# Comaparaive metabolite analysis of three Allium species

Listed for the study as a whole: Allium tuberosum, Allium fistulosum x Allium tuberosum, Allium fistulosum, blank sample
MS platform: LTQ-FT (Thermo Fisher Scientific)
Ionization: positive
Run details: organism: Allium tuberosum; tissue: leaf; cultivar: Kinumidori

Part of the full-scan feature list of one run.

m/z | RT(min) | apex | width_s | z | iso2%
1319.746 | 51.06 | 2.3e4 | 24 | - | -
380.037 | 51.06 | 2.1e4 | 12 | - | -
1164.647 | 51.09 | 2.1e4 | 17 | 2 | -
728.430 | 51.09 | 1.8e4 | 9 | - | -
1146.336 | 51.09 | 1.5e4 | 14 | - | -
747.413 | 51.11 | 6.3e4 | 24 | 1 | -
731.437 | 51.11 | 6.2e4 | 19 | 1 | -
583.417 | 51.11 | 5.4e4 | 12 | - | -
740.498 | 51.11 | 3.1e4 | 19 | - | -
336.327 | 51.11 | 2.8e4 | 9 | - | -
628.208 | 51.11 | 2.1e4 | 27 | - | -
779.510 | 51.11 | 1.7e4 | 19 | - | -
1317.740 | 51.14 | 6.3e4 | 22 | 1 | -
673.435 | 51.14 | 5.4e4 | 20 | 1 | -
780.538 | 51.14 | 5.1e4 | 10 | - | -
705.213 | 51.14 | 2.1e4 | 145 | - | -
726.467 | 51.14 | 2.0e4 | 17 | - | -
1086.488 | 51.14 | 1.8e4 | 25 | 1 | -
691.430 | 51.16 | 2.5e4 | 19 | - | -
1084.492 | 51.16 | 2.0e4 | 23 | - | -
939.293 | 51.16 | 1.7e4 | 68 | - | -
382.030 | 51.19 | 3.3e4 | 21 | - | -
615.396 | 51.19 | 1.5e4 | 14 | - | -
308.001 | 51.22 | 4.7e4 | 41 | - | -
616.410 | 51.25 | 2.8e4 | 24 | - | -
635.434 | 51.25 | 1.9e4 | 11 | 1 | -
601.428 | 51.27 | 9.2e4 | 28 | 1 | -
249.207 | 51.27 | 1.7e4 | 19 | - | -
703.216 | 51.30 | 7.8e4 | 283 | - | -
618.424 | 51.30 | 5.3e4 | 13 | - | -
619.449 | 51.30 | 3.6e4 | 13 | 1 | 85
311.995 | 51.30 | 2.1e4 | 128 | - | -
702.202 | 51.33 | 2.7e4 | 69 | - | -
1120.140 | 51.33 | 2.3e4 | 29 | 2 | -
721.455 | 51.33 | 2.0e4 | 16 | - | -
633.418 | 51.33 | 1.9e4 | 16 | - | -
617.410 | 51.35 | 2.4e4 | 18 | - | -
614.487 | 51.35 | 1.9e4 | 18 | - | -
601.416 | 51.35 | 1.9e4 | 23 | - | -
1000.294 | 51.35 | 1.9e4 | 13 | - | -
1101.668 | 51.35 | 1.5e4 | 47 | 1 | -
778.234 | 51.38 | 4.1e4 | 137 | - | -
818.417 | 51.38 | 1.6e4 | 60 | - | -
702.231 | 51.38 | 1.5e4 | 49 | - | -
930.621 | 51.41 | 2.4e4 | 24 | - | -
612.293 | 51.41 | 1.9e4 | 18 | - | -
519.132 | 51.41 | 1.6e4 | 92 | - | -
556.175 | 51.44 | 5.6e4 | 358 | - | -
780.538 | 51.44 | 4.6e4 | 16 | - | -
628.186 | 51.44 | 3.2e4 | 127 | 1 | -
555.185 | 51.44 | 2.4e4 | 117 | - | -
687.187 | 51.44 | 1.5e4 | 21 | - | -
631.193 | 51.46 | 2.0e4 | 29 | - | -
589.485 | 51.46 | 1.8e4 | 19 | - | -
235.178 | 51.49 | 7.1e4 | 68 | - | -
693.236 | 51.49 | 5.5e4 | 10 | 1 | -
655.280 | 51.49 | 3.2e4 | 10 | - | -
677.261 | 51.49 | 2.4e4 | 11 | - | -
815.218 | 51.49 | 2.3e4 | 191 | - | -
378.029 | 51.52 | 5.2e4 | 68 | - | -
926.275 | 51.52 | 2.5e4 | 47 | - | -
1263.561 | 51.52 | 1.6e4 | 8 | - | -
382.030 | 51.54 | 2.9e4 | 8 | - | -
371.102 | 51.57 | 3.0e4 | 60 | - | -
595.158 | 51.57 | 1.5e4 | 40 | - | -
554.169 | 51.60 | 3.6e4 | 118 | - | -
380.029 | 51.60 | 3.2e4 | 51 | - | -
520.140 | 51.60 | 2.8e4 | 108 | - | -
609.240 | 51.60 | 2.2e4 | 73 | - | -
951.574 | 51.60 | 1.9e4 | 16 | - | -
569.193 | 51.60 | 1.7e4 | 21 | - | -
927.274 | 51.60 | 1.6e4 | 52 | - | -
724.146 | 51.62 | 2.5e4 | 65 | - | -
570.460 | 51.62 | 1.8e4 | 13 | - | -
308.001 | 51.65 | 4.9e4 | 44 | - | -
576.107 | 51.65 | 1.9e4 | 31 | - | -
968.601 | 51.65 | 1.7e4 | 13 | - | -
381.037 | 51.70 | 5.0e4 | 39 | - | -
852.254 | 51.70 | 2.7e4 | 139 | - | -
810.372 | 51.70 | 1.9e4 | 39 | - | -
815.372 | 51.70 | 1.7e4 | 57 | - | -
611.289 | 51.73 | 7.3e4 | 356 | - | -
818.920 | 51.73 | 1.6e4 | 92 | - | -
628.209 | 51.76 | 1.5e4 | 15 | - | -
371.102 | 51.78 | 3.0e4 | 29 | - | -
1140.702 | 51.78 | 2.3e4 | 110 | - | -
889.240 | 51.78 | 1.7e4 | 79 | - | -
359.750 | 51.78 | 1.5e4 | 21 | - | -
816.219 | 51.78 | 1.5e4 | 89 | - | -
1125.693 | 51.81 | 1.1e5 | 175 | 1 | -
555.177 | 51.81 | 7.5e4 | 369 | - | -
630.194 | 51.81 | 6.2e4 | 205 | - | -
1124.651 | 51.81 | 6.1e4 | 109 | - | -
810.402 | 51.81 | 5.7e4 | 81 | 1 | -
741.199 | 51.81 | 5.3e4 | 299 | - | -
1253.543 | 51.81 | 2.7e4 | 44 | - | -
669.176 | 51.81 | 2.6e4 | 112 | - | -
553.264 | 51.81 | 2.5e4 | 23 | 3 | -
614.487 | 51.81 | 2.0e4 | 13 | - | -
309.998 | 51.84 | 5.1e4 | 28 | - | -
